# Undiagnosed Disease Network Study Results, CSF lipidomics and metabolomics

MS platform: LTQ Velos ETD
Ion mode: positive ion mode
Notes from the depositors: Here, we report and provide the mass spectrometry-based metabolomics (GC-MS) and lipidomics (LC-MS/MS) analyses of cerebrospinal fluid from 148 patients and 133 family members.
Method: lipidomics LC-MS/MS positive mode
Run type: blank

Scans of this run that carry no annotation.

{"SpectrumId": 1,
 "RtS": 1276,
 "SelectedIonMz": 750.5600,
 "mz": [445.305,613.930,631.730,636.209,652.395,658.669,663.379,664.375,665.270,666.090,668.511,669.681,676.178,689.955,691.486,692.397,704.699,714.485,715.564,731.815,732.636,733.625],
 "i": [115,180,122,118,117,238,999,249,392,269,147,178,115,268,384,260,131,367,272,229,801,367]}

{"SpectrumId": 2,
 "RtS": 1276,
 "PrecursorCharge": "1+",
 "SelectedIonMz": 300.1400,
 "mz": [86.100,114.148,129.131,133.092,167.132,195.019,197.177,199.831,207.010,222.253,241.269,242.133,245.214,253.129,258.131,258.869,259.990,273.252,276.973,282.278,283.139,300.137],
 "i": [27,89,18,67,34,62,22,126,28,43,30,49,47,50,33,44,33,71,31,465,559,999]}

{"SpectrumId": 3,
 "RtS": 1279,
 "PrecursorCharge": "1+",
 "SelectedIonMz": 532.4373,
 "mz": [105.000,194.190,208.982,264.914,335.952,349.022,354.225,371.163,405.441,408.752,496.248],
 "i": [999,53,57,54,52,65,57,321,61,62,52]}

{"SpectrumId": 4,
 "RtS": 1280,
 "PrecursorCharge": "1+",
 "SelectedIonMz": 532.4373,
 "mz": [111.094,186.093,273.002,274.148,290.992,292.189,344.225,345.194,346.189,371.164,443.056,444.254,445.223,447.108,447.977,470.174,472.290,473.031,474.191,489.166,514.346,515.277],
 "i": [32,28,58,35,52,44,26,138,194,57,30,35,27,58,37,27,80,69,27,25,461,999]}

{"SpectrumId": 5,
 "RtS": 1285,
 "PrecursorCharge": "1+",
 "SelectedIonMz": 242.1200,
 "mz": [93.085,100.123,109.086,114.102,152.111,156.099,166.034,169.051,170.950,181.957,182.979,184.014,196.112,197.101,197.978,200.146,206.106,207.148,214.005,223.238,224.198,225.097],
 "i": [95,131,138,99,102,161,101,210,158,858,175,210,596,166,107,332,333,242,268,95,999,585]}

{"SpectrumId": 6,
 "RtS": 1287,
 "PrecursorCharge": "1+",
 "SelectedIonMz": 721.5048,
 "mz": [391.264,401.075,531.209,535.528,591.646,633.297,636.301,647.397,658.035,660.825,661.468,662.630,663.344,665.315,675.378,678.898,685.382,686.704,694.625,702.677,703.499,704.548],
 "i": [101,90,150,156,80,103,427,213,214,114,999,111,86,187,172,110,137,151,374,229,853,703]}

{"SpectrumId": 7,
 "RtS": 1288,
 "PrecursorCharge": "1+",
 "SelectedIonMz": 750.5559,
 "mz": [522.423,556.853,564.422,578.279,614.917,633.992,652.438,663.315,664.492,665.286,665.926,674.611,687.392,690.554,691.413,692.438,704.317,715.550,731.612,732.673,733.654,738.843],
 "i": [86,99,100,109,90,83,106,810,108,446,101,111,179,347,120,253,150,185,259,999,404,110]}

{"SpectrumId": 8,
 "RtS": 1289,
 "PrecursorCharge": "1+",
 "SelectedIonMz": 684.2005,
 "mz": [147.066,149.045,167.055,207.032,221.084,223.064,225.043,239.095,266.999,281.051,285.010,295.103,299.061,341.017,355.070,359.028,400.984,415.036,418.995,429.088,475.003,489.056],
 "i": [89,265,28,101,442,62,244,116,89,177,153,34,120,999,634,645,161,34,43,402,82,28]}

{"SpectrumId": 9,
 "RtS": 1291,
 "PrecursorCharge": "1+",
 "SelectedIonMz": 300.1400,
 "mz": [85.106,131.002,133.083,161.190,164.091,167.036,168.087,178.117,194.200,212.141,238.955,240.159,241.076,242.278,245.108,251.114,254.146,258.294,265.119,268.291,282.270,283.224],
 "i": [121,151,212,92,80,101,103,124,100,141,118,408,531,99,314,297,534,150,405,179,511,999]}

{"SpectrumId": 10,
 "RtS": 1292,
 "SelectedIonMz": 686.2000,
 "mz": [149.045,207.032,221.084,222.085,223.079,225.043,239.095,281.051,299.061,341.017,342.018,343.015,355.069,356.070,357.067,359.028,360.029,361.025,402.982,429.088,430.089,431.086],
 "i": [373,124,614,166,214,307,152,189,131,833,476,845,689,406,794,552,297,530,179,497,405,999]}

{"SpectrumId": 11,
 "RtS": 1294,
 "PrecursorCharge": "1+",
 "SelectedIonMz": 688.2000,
 "mz": [149.045,151.041,221.085,223.080,225.042,227.040,341.018,342.017,343.015,344.016,345.013,355.071,356.069,357.067,358.068,359.061,360.028,361.026,362.025,363.023,431.086,433.085],
 "i": [377,186,393,344,245,245,339,365,999,400,364,199,200,628,270,285,241,699,275,314,310,300]}

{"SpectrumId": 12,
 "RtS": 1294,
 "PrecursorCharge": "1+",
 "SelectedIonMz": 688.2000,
 "mz": [340.921,341.962,342.993,343.919,345.018,354.999,356.036,356.994,358.005,359.016,428.997,430.012,431.010,431.996,433.001,446.978,449.143,503.261,628.540,669.475,670.526,671.399],
 "i": [56,62,126,71,57,86,88,252,100,81,127,255,999,573,912,40,38,30,27,90,88,73]}

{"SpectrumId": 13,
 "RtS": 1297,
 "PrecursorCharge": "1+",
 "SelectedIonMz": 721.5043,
 "mz": [393.226,477.213,481.386,489.338,493.099,531.099,540.353,591.208,636.113,636.976,647.455,660.683,661.499,662.536,663.293,675.973,685.508,694.583,702.595,703.537,704.609,710.821],
 "i": [82,87,139,90,158,145,81,181,536,138,93,91,587,101,249,98,285,220,245,999,449,100]}

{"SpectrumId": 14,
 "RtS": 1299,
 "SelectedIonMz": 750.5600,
 "mz": [282.290,607.275,620.366,632.554,661.586,662.451,663.382,664.718,665.393,666.142,672.335,687.257,688.487,689.506,690.413,692.268,697.413,706.582,715.453,731.600,732.458,733.384],
 "i": [113,147,152,127,174,168,844,265,368,161,111,155,141,204,323,402,115,107,143,312,999,547]}

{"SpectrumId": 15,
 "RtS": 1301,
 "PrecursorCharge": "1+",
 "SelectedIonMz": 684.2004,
 "mz": [147.065,149.045,167.055,207.032,221.084,223.063,225.042,239.095,266.999,281.051,285.009,295.102,299.061,341.017,355.069,359.028,400.984,415.035,418.995,429.088,475.002,569.403],
 "i": [90,282,27,104,464,55,245,121,102,186,153,27,121,999,651,682,158,27,48,386,84,58]}

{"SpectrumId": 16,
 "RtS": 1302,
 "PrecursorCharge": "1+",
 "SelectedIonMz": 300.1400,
 "mz": [125.966,140.006,159.070,167.938,182.020,184.994,205.094,206.026,217.903,222.846,226.118,237.238,240.918,242.015,245.275,254.024,258.980,264.219,265.076,272.247,282.254,283.095],
 "i": [107,62,94,84,95,44,119,65,59,80,80,86,236,109,49,74,86,137,88,80,320,999]}

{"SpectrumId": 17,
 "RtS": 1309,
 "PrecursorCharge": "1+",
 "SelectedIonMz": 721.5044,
 "mz": [283.086,475.370,561.478,573.594,591.383,617.382,636.225,647.386,658.433,660.533,661.456,662.856,663.598,675.540,679.563,685.498,686.454,691.441,694.686,702.470,703.581,704.588],
 "i": [113,128,136,118,273,109,496,172,116,204,904,188,228,182,135,223,123,115,352,170,999,427]}

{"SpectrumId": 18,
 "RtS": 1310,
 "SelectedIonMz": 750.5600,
 "mz": [371.123,435.020,493.416,607.496,620.234,663.283,664.763,665.431,672.594,673.674,676.443,687.425,689.733,690.572,692.461,705.919,707.473,715.554,722.672,731.612,732.632,733.633],
 "i": [88,80,101,95,157,999,282,357,85,96,156,140,333,455,287,142,472,412,78,314,897,449]}

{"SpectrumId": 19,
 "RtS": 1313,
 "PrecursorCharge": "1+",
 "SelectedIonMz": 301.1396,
 "mz": [96.942,110.991,155.027,155.958,158.985,184.975,212.971,215.177,227.239,240.249,241.077,242.121,245.023,246.860,255.108,258.241,259.107,265.288,272.270,278.054,283.159,284.226],
 "i": [50,44,78,29,53,72,85,49,42,999,121,73,482,65,31,51,259,44,34,43,307,253]}

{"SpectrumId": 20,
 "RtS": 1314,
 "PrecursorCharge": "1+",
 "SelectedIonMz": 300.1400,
 "mz": [99.042,113.052,116.004,123.166,170.921,184.808,192.819,225.960,229.000,236.149,240.070,241.031,242.136,253.971,258.185,258.864,265.186,270.204,272.332,282.146,283.083,286.094],
 "i": [77,76,138,84,108,90,139,103,154,109,329,152,73,78,112,112,327,114,83,319,999,96]}

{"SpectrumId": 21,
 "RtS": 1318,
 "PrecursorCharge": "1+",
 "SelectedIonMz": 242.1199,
 "mz": [110.921,113.048,121.109,122.076,128.116,133.035,143.112,153.160,168.877,170.207,180.117,182.055,183.045,185.163,196.099,197.032,198.161,200.013,210.270,214.177,224.205,225.164],
 "i": [79,70,79,124,59,36,42,55,227,112,46,589,159,65,105,56,71,275,165,149,999,672]}

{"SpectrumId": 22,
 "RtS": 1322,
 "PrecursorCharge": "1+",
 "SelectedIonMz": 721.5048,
 "mz": [239.010,283.080,478.374,483.386,585.324,591.211,601.272,629.455,633.464,636.426,643.631,647.410,661.386,662.277,663.233,664.161,676.654,685.505,694.489,702.660,703.591,704.561],
 "i": [87,96,135,87,100,280,94,91,93,394,101,127,915,95,188,115,113,339,136,232,999,460]}

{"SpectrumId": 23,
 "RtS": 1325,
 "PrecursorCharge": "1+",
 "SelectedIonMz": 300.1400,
 "mz": [82.022,83.084,93.071,98.983,121.069,123.032,152.027,168.105,200.042,211.103,214.927,222.055,240.036,240.978,245.018,254.190,256.130,257.192,258.120,274.130,282.041,283.128],
 "i": [86,65,48,77,42,39,43,146,114,64,54,65,266,166,84,164,120,215,273,42,891,999]}

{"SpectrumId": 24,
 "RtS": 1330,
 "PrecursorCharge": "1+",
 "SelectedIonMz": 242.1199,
 "mz": [109.081,110.999,123.095,126.096,127.978,137.128,154.090,165.029,169.121,184.117,187.149,194.090,196.117,198.015,198.966,200.080,206.152,207.065,210.119,223.200,224.158,225.114],
 "i": [52,49,165,79,104,84,96,107,238,107,50,94,214,67,47,147,117,85,47,150,999,554]}

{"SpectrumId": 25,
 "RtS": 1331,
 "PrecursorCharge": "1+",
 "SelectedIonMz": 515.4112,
 "mz": [114.919,142.901,160.908,329.155,347.157,497.347,506.730],
 "i": [22,113,14,999,113,11,10]}

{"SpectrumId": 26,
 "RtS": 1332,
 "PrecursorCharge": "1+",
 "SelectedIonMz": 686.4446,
 "mz": [429.955,431.096,523.451,656.464,667.736,668.475,669.395],
 "i": [219,499,222,250,609,999,921]}

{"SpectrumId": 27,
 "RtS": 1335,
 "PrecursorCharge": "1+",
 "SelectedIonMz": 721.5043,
 "mz": [383.175,399.193,585.227,591.266,603.287,605.262,633.309,635.632,636.550,647.308,659.287,660.683,661.388,662.491,663.404,664.404,665.431,685.025,694.421,702.552,703.514,704.583],
 "i": [101,117,90,116,108,119,124,138,231,123,138,165,724,113,170,98,92,213,333,308,999,592]}

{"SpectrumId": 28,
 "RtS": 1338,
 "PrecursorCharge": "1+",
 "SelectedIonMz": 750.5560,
 "mz": [504.523,576.680,595.720,618.025,620.271,663.380,664.723,665.381,666.307,687.514,689.798,690.645,691.935,692.784,704.346,714.717,715.653,719.254,723.643,731.636,732.554,733.494],
 "i": [131,119,162,190,226,999,374,667,179,199,353,855,148,164,166,213,446,116,437,241,923,526]}

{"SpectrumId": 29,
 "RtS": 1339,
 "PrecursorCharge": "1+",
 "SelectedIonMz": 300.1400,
 "mz": [99.136,140.137,168.216,169.790,179.966,184.110,190.096,195.225,198.200,201.180,202.232,212.151,226.282,227.152,240.087,241.203,242.050,252.249,264.193,265.296,272.154,283.270],
 "i": [129,85,140,222,252,169,145,121,116,276,160,109,126,337,118,182,104,733,159,219,278,999]}

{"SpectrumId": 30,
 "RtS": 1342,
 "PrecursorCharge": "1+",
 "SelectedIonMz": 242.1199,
 "mz": [100.128,111.074,112.121,128.122,142.053,143.069,150.810,154.936,166.038,169.125,182.135,183.185,189.131,193.888,196.112,197.197,198.245,200.033,206.070,214.274,224.186,225.204],
 "i": [40,57,68,53,123,35,66,39,63,115,595,195,44,60,154,67,62,355,121,59,999,365]}

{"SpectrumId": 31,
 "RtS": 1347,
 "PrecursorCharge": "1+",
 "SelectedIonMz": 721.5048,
 "mz": [221.076,405.195,463.374,489.156,533.440,560.924,605.432,632.995,636.240,647.519,661.441,663.569,665.510,674.534,675.824,685.582,686.534,693.006,694.567,702.820,703.614,704.582],
 "i": [107,129,133,103,139,107,146,125,377,115,962,182,190,101,172,206,98,130,399,433,999,466]}

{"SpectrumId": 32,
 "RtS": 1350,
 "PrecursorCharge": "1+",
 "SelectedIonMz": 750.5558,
 "mz": [561.540,605.541,647.271,663.400,665.174,669.584,675.822,678.285,686.653,687.554,689.588,690.519,692.551,693.465,704.421,705.440,714.533,715.572,723.451,731.591,732.656,733.516],
 "i": [95,125,106,750,328,127,95,152,100,248,216,379,327,130,109,94,156,308,282,331,999,428]}

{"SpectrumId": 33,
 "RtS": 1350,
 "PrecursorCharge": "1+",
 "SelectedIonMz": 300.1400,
 "mz": [98.931,112.006,114.107,123.030,144.143,165.180,179.151,182.904,188.868,196.023,200.112,210.186,219.204,224.133,236.193,239.265,240.092,241.271,243.155,259.103,282.108,283.220],
 "i": [114,262,162,60,108,124,129,239,148,178,166,74,95,66,204,110,974,242,69,152,999,537]}

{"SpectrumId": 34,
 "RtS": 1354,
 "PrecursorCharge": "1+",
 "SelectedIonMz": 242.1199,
 "mz": [82.056,98.012,115.050,130.139,137.031,154.047,164.149,167.132,168.037,169.057,182.064,183.062,184.022,196.221,197.204,197.991,200.070,206.204,213.035,222.211,224.170,225.080],
 "i": [107,99,57,66,47,56,84,57,122,102,646,158,44,97,148,64,290,65,83,42,999,432]}

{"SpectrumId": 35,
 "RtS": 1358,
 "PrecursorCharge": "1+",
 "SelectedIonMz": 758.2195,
 "mz": [147.065,149.045,167.055,207.032,221.084,223.063,225.043,239.095,266.999,281.051,285.009,299.061,326.965,341.017,344.976,355.069,359.028,400.984,415.036,429.088,475.002,503.105],
 "i": [195,604,63,107,500,40,288,142,69,999,113,642,114,732,141,479,488,50,538,185,70,52]}

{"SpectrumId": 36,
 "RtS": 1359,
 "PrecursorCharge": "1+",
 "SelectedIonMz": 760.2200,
 "mz": [147.066,149.045,221.084,225.042,281.051,282.051,283.048,299.061,300.061,301.059,341.017,342.018,343.016,355.069,356.071,357.067,359.028,360.029,361.026,415.037,416.037,417.034],
 "i": [322,861,632,330,999,379,455,639,230,323,568,300,533,345,191,286,386,223,310,266,221,471]}

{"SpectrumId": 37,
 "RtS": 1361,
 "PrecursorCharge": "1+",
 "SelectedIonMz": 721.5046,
 "mz": [174.115,189.137,198.884,282.938,371.165,494.235,505.688,568.338,674.014],
 "i": [715,668,999,697,856,921,853,696,948]}

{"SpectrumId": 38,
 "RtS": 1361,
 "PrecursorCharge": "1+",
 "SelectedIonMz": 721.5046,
 "mz": [371.128,387.186,531.156,575.334,585.273,591.343,601.459,605.435,636.182,637.175,647.169,660.525,661.373,663.408,675.560,685.618,686.546,693.830,694.606,702.645,703.647,704.482],
 "i": [173,149,139,125,166,164,135,121,420,162,166,149,999,158,127,326,152,143,300,478,877,560]}

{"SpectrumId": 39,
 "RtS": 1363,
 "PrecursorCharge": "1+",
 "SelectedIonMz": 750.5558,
 "mz": [446.224,577.005,620.370,663.310,664.191,665.143,666.000,687.385,690.499,691.441,692.407,714.600,715.574,716.592,722.730,723.750,731.543,732.484,733.526,739.192,740.777,741.540],
 "i": [89,93,103,409,86,213,158,351,607,112,323,185,325,88,95,257,152,999,503,86,91,106]}

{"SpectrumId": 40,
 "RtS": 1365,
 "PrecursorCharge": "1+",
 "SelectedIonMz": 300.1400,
 "mz": [99.032,110.007,111.047,125.975,131.081,168.097,193.090,194.121,221.951,223.240,225.134,228.088,239.973,240.853,245.116,254.146,258.097,259.093,265.063,280.017,282.020,283.145],
 "i": [57,54,82,112,183,80,52,80,101,56,389,70,349,180,485,121,156,144,164,68,999,871]}

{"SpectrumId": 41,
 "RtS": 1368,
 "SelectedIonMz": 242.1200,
 "mz": [98.092,142.122,159.046,162.087,164.116,169.085,170.109,177.064,182.044,182.993,184.057,196.137,196.956,199.230,200.081,207.159,208.182,214.087,223.127,224.212,225.099,233.238],
 "i": [118,91,117,46,232,147,74,64,718,231,204,329,56,56,110,178,52,74,77,999,377,42]}

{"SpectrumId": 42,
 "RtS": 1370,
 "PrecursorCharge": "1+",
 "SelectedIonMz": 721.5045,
 "mz": [114.919,125.133,138.051,222.788,331.072,342.947,357.148,371.161,421.848,435.333,652.864,704.415],
 "i": [518,597,553,504,546,492,706,999,522,762,630,648]}

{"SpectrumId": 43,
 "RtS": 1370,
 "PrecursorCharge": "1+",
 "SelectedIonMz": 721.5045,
 "mz": [389.266,441.388,459.233,515.432,589.148,590.694,591.508,595.397,636.238,637.111,647.387,661.303,663.398,675.334,676.483,685.554,686.626,689.318,694.732,702.523,703.546,704.686],
 "i": [87,91,144,98,117,117,169,93,357,86,101,937,329,164,115,298,153,119,238,125,999,418]}

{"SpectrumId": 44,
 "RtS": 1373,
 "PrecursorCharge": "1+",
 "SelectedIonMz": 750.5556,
 "mz": [342.967,359.306,579.431,607.390,632.524,644.839,663.300,665.433,672.601,687.321,689.441,690.420,692.223,704.509,705.899,707.038,715.513,720.286,723.725,731.865,732.603,733.505],
 "i": [135,128,107,118,126,232,477,380,112,216,146,389,617,110,175,164,443,108,153,662,999,312]}

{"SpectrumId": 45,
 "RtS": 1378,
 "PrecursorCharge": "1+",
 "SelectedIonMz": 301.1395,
 "mz": [109.022,123.039,141.083,152.885,164.876,171.024,187.096,193.216,199.067,211.105,228.195,240.220,240.919,245.075,254.118,255.261,265.145,266.016,267.166,269.038,283.346,284.295],
 "i": [88,122,44,38,40,44,95,35,23,41,45,999,91,235,32,38,38,54,149,38,215,192]}

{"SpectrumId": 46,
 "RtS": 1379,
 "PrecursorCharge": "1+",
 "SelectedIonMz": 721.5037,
 "mz": [109.101,123.041,133.139,151.047,181.084,197.078,198.884,260.870,303.075,342.006,499.955,511.143,524.576,541.724,559.112,596.051,667.486,673.401],
 "i": [999,856,627,565,771,832,818,589,620,623,611,648,586,563,732,585,944,613]}

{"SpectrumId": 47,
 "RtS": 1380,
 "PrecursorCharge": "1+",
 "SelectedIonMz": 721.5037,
 "mz": [449.312,489.549,573.395,591.394,617.449,621.235,633.324,636.446,637.173,643.126,658.235,661.512,663.538,673.649,675.609,685.525,686.675,694.524,702.712,703.571,704.556,721.494],
 "i": [29,31,27,59,37,26,76,112,38,52,30,249,33,28,46,99,43,65,64,237,204,999]}

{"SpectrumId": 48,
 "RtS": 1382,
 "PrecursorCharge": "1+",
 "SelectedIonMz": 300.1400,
 "mz": [72.098,81.068,128.080,143.037,157.854,168.069,191.838,195.235,197.097,222.999,224.819,238.212,240.198,240.996,245.285,253.041,258.726,263.096,265.251,272.084,282.337,283.210],
 "i": [68,98,69,95,81,78,64,89,133,103,77,69,101,453,212,134,107,47,577,79,383,999]}

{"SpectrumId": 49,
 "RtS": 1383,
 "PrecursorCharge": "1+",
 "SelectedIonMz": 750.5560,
 "mz": [299.293,428.464,532.580,607.406,615.076,616.483,662.300,663.527,665.209,669.661,676.491,687.021,689.709,690.540,692.423,714.874,715.682,723.750,731.873,732.620,733.567,734.428],
 "i": [91,112,108,83,100,134,137,391,309,94,103,228,261,530,633,255,427,243,326,999,553,104]}

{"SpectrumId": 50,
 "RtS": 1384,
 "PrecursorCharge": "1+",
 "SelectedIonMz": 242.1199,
 "mz": [111.151,122.110,134.111,138.975,142.023,150.135,154.131,158.975,168.081,169.153,182.058,183.011,196.224,197.115,197.971,198.968,200.094,201.025,206.016,210.268,213.206,224.138],
 "i": [32,54,45,37,39,58,29,33,30,161,656,110,169,154,32,45,356,34,50,29,47,999]}

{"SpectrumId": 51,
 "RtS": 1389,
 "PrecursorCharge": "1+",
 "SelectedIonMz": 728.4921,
 "mz": [643.038,668.606,669.669,670.571,693.494,698.474,699.469,709.669,710.546,711.528,728.499],
 "i": [7,6,9,5,6,12,12,13,39,40,999]}

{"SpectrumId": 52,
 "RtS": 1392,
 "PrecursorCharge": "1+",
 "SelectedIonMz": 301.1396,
 "mz": [115.147,127.106,129.066,137.122,153.083,159.137,170.948,189.054,203.108,215.228,219.023,229.022,240.279,241.267,243.251,245.150,246.114,273.118,283.229,284.026],
 "i": [91,74,43,70,69,121,80,228,68,150,74,64,999,130,58,242,66,137,497,401]}

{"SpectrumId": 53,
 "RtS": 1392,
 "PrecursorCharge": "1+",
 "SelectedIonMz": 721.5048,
 "mz": [122.933,123.042,196.951,224.214,231.772,344.256,357.145,371.163,391.175,401.210,429.208,595.981,661.441,667.239,690.404],
 "i": [763,983,759,970,856,798,997,999,847,863,644,762,935,700,757]}

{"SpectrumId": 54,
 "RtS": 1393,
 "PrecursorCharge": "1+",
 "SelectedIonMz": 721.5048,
 "mz": [359.237,385.096,531.407,579.042,589.291,590.944,595.391,605.427,617.306,633.482,636.214,658.479,660.843,661.607,663.365,675.541,685.630,686.735,694.558,702.691,703.595,704.564],
 "i": [121,149,110,114,172,110,123,118,153,147,310,145,213,999,222,119,253,252,121,518,880,483]}

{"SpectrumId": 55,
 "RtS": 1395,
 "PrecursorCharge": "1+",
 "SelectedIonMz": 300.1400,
 "mz": [86.006,97.992,100.087,131.082,153.096,167.991,170.924,173.793,185.166,205.099,207.250,219.022,239.171,241.111,242.167,245.091,254.280,258.016,265.185,276.971,282.296,283.155],
 "i": [99,128,51,78,62,111,93,63,53,62,47,57,124,294,74,85,52,81,109,44,999,910]}

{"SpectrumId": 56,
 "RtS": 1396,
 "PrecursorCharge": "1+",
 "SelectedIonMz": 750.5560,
 "mz": [451.331,477.453,493.489,494.292,497.244,520.191,546.483,618.583,620.579,663.494,665.233,669.651,687.242,689.615,690.552,692.277,715.540,720.417,723.851,731.833,732.539,733.419],
 "i": [142,141,182,176,152,121,174,131,135,459,623,127,179,192,539,317,583,296,206,206,999,600]}

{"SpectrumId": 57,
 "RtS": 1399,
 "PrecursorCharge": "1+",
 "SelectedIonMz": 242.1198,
 "mz": [98.077,123.065,128.123,136.987,142.020,152.989,166.101,168.134,169.133,182.091,183.018,184.112,186.176,192.170,196.175,197.175,200.251,206.117,207.213,213.222,224.202,225.091],
 "i": [61,92,54,99,49,74,147,71,239,682,191,190,76,55,102,65,287,95,84,65,999,231]}

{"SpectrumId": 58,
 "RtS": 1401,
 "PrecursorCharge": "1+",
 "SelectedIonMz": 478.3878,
 "mz": [297.153,343.105,347.221,348.203,349.185,357.168,391.281,393.144,395.346,404.420,405.247,418.268,419.273,420.333,421.203,434.928,436.270,442.358,443.283,459.498,460.326,461.246],
 "i": [88,103,115,84,206,91,124,65,90,68,111,185,299,215,104,81,69,65,128,86,999,490]}

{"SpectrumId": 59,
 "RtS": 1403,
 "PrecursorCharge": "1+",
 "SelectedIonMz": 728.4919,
 "mz": [643.342,669.758,670.635,698.397,699.525,709.830,710.594,711.486],
 "i": [205,210,167,291,341,359,789,999]}

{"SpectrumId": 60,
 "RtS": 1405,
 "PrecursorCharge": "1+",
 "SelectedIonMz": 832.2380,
 "mz": [147.066,149.045,167.055,207.032,221.084,225.043,239.095,266.999,281.051,285.009,295.103,299.061,326.966,341.017,344.976,355.070,359.028,400.984,415.037,418.995,429.088,489.053],
 "i": [112,310,32,69,483,170,133,124,520,210,25,320,68,277,73,999,185,133,251,37,60,22]}
